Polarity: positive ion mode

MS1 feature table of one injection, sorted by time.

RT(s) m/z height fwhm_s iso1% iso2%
153 102.013 5.4e0 8 - -
153 307.085 3.0e0 4 - -
154 338.107 2.3e1 4 - -
154 367.126 3.0e0 5 - -
156 452.177 9.1e0 4 - -
156 112.955 6.1e0 6 - -
157 182.991 6.5e0 5 - -
157 156.963 6.1e0 6 - -
158 115.968 8.1e0 7 - -
158 117.935 6.0e0 4 - -
158 275.892 4.1e0 5 - -
159 102.092 8.1e0 3 - -
159 370.007 3.4e1 2 - -
159 110.018 7.1e0 5 - -
159 179.052 3.0e0 4 - -
160 281.159 3.6e1 4 - -
160 100.513 6.2e0 3 - -
161 241.891 4.1e0 5 - -
162 441.152 1.4e1 2 - -
163 449.208 2.0e0 4 - -
163 111.523 4.1e0 3 - -
163 282.153 3.0e0 4 - -
164 128.958 3.7e1 11 - -
165 139.025 6.1e0 5 - -
166 100.509 1.0e1 3 - -
166 202.953 3.6e0 3 - -
167 308.099 2.2e1 5 - -
167 130.005 5.1e0 2 - -
167 145.937 1.3e1 6 - -
168 141.961 3.1e1 5 - -
168 155.966 2.0e0 4 - -
168 110.019 9.1e0 3 - -
169 117.940 7.4e0 3 - -
169 258.881 6.1e0 4 - -
169 182.970 5.1e0 4 - -
169 105.970 2.0e0 4 - -
170 102.131 3.0e0 4 - -
171 102.096 8.1e0 4 - -
171 322.081 3.0e0 4 - -
171 159.964 1.1e1 4 - -
172 143.124 8.1e0 3 - -
173 201.024 4.1e0 5 - -
174 100.514 8.1e0 2 - -
174 169.980 7.4e0 4 - -
175 115.972 9.0e0 5 - -
175 100.011 2.0e0 3 - -
175 102.090 5.8e0 3 - -
176 186.959 2.3e1 3 - -
176 314.200 1.1e1 4 - -
176 171.999 6.1e0 8 - -
176 643.215 3.0e0 4 - -
177 332.224 9.1e0 3 - -
178 112.020 5.1e0 5 - -
179 110.018 8.1e0 12 - -
179 112.963 7.8e0 3 - -
179 405.218 3.0e0 4 - -
180 128.954 3.8e1 20 - -
180 111.021 1.9e1 18 - -
180 117.934 5.2e0 4 - -
181 193.932 2.0e0 4 - -
182 171.155 4.9e0 4 - -
183 584.217 1.1e1 3 - -
183 302.219 9.1e0 4 - -
184 229.166 1.0e1 4 - -
185 112.016 8.1e0 9 - -
185 116.078 5.1e0 4 - -
186 231.175 2.5e1 3 - -
186 158.011 1.3e1 5 - -
186 102.014 5.1e0 5 - -
186 151.053 4.1e0 6 - -
186 201.014 4.1e0 4 - -
188 117.966 3.0e0 2 - -
188 141.967 3.4e1 5 - -
188 737.132 4.1e0 4 - -
189 159.961 1.1e1 5 - -
189 171.992 8.1e0 3 - -
189 120.085 3.0e0 4 - -
189 151.074 3.0e0 3 - -
190 128.954 3.5e1 6 - -
190 117.936 7.1e0 4 - -
191 130.065 1.1e1 4 - -
191 112.020 9.1e0 5 - -
191 288.191 6.8e0 4 - -
191 102.092 5.1e0 2 - -
192 192.067 1.4e1 3 - -
192 186.962 2.9e1 22 - -
192 100.504 5.1e0 4 - -
193 483.057 3.8e1 3 - -
193 110.025 9.1e0 5 - -
194 789.243 7.1e0 4 - -
194 410.018 3.0e0 3 - -
194 149.954 6.1e0 5 - -
195 140.071 6.1e0 3 - -
195 178.993 2.0e0 4 - -
195 163.079 5.1e0 3 - -
196 139.027 4.1e0 4 - -
196 102.015 6.1e0 5 - -
197 128.955 3.6e1 18 - -
197 727.212 1.9e1 3 - -
197 627.161 8.1e0 4 - -
197 116.975 4.1e0 4 - -
198 145.938 1.2e1 4 - -
198 143.961 8.1e0 6 - -
198 139.984 7.4e0 5 - -
198 130.005 6.1e0 3 - -
199 143.974 5.3e0 6 - -
199 111.022 2.9e1 22 - -
199 115.965 9.1e0 4 - -
199 143.039 3.0e0 2 - -
200 112.956 7.1e0 4 - -
200 604.182 1.3e1 3 - -
200 117.937 8.1e0 2 - -
201 727.236 8.6e0 6 - -
201 169.980 1.1e1 4 - -
201 111.987 1.0e1 9 - -
202 100.514 1.1e1 3 - -
202 172.000 7.1e0 5 - -
203 102.095 7.1e0 5 - -
203 158.006 1.9e1 17 - -
203 159.970 1.0e1 4 - -
204 117.960 7.0e0 3 - -
204 100.509 6.1e0 6 - -
204 297.085 4.1e0 4 - -
204 124.962 3.0e0 7 - -
204 117.946 3.0e0 4 - -
205 139.026 5.1e0 5 - -
205 595.177 2.0e0 5 - -
205 186.963 2.7e1 10 - -
206 649.304 3.0e0 4 - -
207 110.018 1.0e1 15 - -
207 111.978 9.1e0 6 - -
209 130.016 7.1e0 7 - -
209 397.085 2.0e0 7 - -
209 520.041 1.0e1 3 - -
209 169.978 7.1e0 5 - -
210 111.520 3.0e0 6 - -
210 112.967 1.1e1 3 - -
210 468.183 3.0e0 4 - -
212 110.024 8.0e0 7 - -
212 137.963 3.0e0 7 - -
212 115.967 1.2e1 4 - -
213 114.971 1.0e1 8 - -
213 111.985 1.2e1 7 - -
213 156.966 1.2e1 6 - -
213 325.164 4.1e0 4 - -
214 743.206 1.7e1 4 - -
214 117.094 1.5e1 3 - -
214 112.018 1.1e1 7 - -
214 159.961 5.1e0 5 - -
214 102.094 4.1e0 4 - -
215 130.012 6.1e0 7 - -
216 1214.219 3.5e1 3 - -
216 609.124 2.4e1 3 - -
216 924.645 1.8e1 3 - -
216 681.097 2.2e1 4 - -
216 583.697 1.9e1 4 - -
216 584.470 1.5e1 4 - -
217 272.519 6.1e0 3 - -
218 501.131 1.6e1 2 - -
218 130.159 1.2e1 4 - -
218 115.966 9.5e0 5 - -
218 102.097 5.1e0 3 - -
218 186.962 3.1e1 19 - -
218 130.164 1.0e1 4 - -
219 110.020 9.1e0 4 - -
219 177.059 2.9e1 3 - -
220 141.960 3.3e1 8 - -
220 102.024 8.1e0 7 - -
220 116.973 3.0e0 4 - -
220 111.517 3.0e0 6 - -
221 111.021 2.5e1 14 - -
221 479.098 1.5e1 4 - -
221 452.163 1.3e1 4 - -
221 102.093 8.1e0 3 - -
222 112.018 1.2e1 3 - -
223 402.177 9.3e0 3 - -
223 110.523 3.0e0 3 - -
224 406.176 3.1e1 4 - -
224 111.985 9.1e0 6 - -
224 130.008 8.1e0 6 - -
225 128.958 3.6e1 20 - -
225 112.519 3.0e0 4 - -
226 743.224 2.7e1 3 - -
226 100.511 9.1e0 5 - -
226 110.027 6.1e0 2 - -
227 1794.363 2.6e1 3 - -
227 604.137 1.9e1 2 - -
227 675.103 1.7e1 5 - -
227 629.143 1.4e1 6 - -
227 1219.251 8.1e0 2 - -
228 599.124 5.1e0 4 - -
228 330.574 4.1e0 5 - -
228 609.625 1.6e1 4 - -
228 732.046 5.1e0 4 - -
229 141.967 2.9e1 4 - -
229 318.042 2.0e1 6 - -
229 111.024 2.2e1 7 - -
229 1795.373 1.3e1 3 - -
229 310.060 6.1e0 4 - -
230 1184.295 1.4e1 5 - -
